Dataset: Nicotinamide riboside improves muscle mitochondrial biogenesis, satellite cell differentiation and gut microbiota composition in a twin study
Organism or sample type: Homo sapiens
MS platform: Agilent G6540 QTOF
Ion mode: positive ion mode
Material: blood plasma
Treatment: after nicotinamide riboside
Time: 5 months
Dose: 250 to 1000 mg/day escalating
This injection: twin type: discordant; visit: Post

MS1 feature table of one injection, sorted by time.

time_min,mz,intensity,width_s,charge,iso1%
0.10,279.157,4.2e2,9,-,-
0.11,498.410,4.2e2,4,-,-
0.12,185.163,5.9e2,6,-,-
0.12,224.129,5.5e2,4,-,-
0.12,453.346,5.4e2,9,-,-
0.12,115.086,4.4e2,11,-,-
0.12,367.374,4.2e2,9,-,-
0.13,347.315,7.1e2,7,-,-
0.13,252.207,5.9e2,4,-,-
0.13,211.142,4.7e2,20,-,-
0.13,90.091,3.8e2,5,-,-
0.14,352.326,4.8e2,4,-,-
0.15,196.148,4.2e2,9,-,-
0.16,114.091,1.1e3,4,-,-
0.16,209.166,5.8e2,8,-,-
0.16,440.373,5.6e2,10,-,-
0.16,394.315,4.3e2,9,-,-
0.16,227.210,3.9e2,4,-,-
0.17,127.085,5.8e2,6,-,-
0.17,138.101,5.5e2,4,-,-
0.17,295.229,4.3e2,7,-,-
0.18,200.164,5.1e2,6,-,-
0.18,711.206,4.5e2,4,-,-
0.19,283.179,5.7e2,4,-,-
0.19,256.229,5.0e2,9,-,-
0.19,147.092,4.8e2,7,-,-
0.19,200.130,4.7e2,9,-,-
0.19,437.373,4.4e2,7,-,-
0.19,226.121,4.3e2,6,-,-
0.19,629.502,4.0e2,7,-,-
0.19,393.321,3.9e2,5,-,-
0.20,169.133,6.2e2,5,-,-
0.20,234.098,5.6e2,13,-,-
0.20,238.188,4.7e2,4,-,-
0.20,267.168,4.0e2,6,-,-
0.21,226.177,1.3e3,7,-,-
0.21,133.076,6.4e2,12,-,-
0.21,224.127,5.3e2,9,-,-
0.21,272.256,4.9e2,14,-,-
0.21,235.131,4.5e2,5,-,-
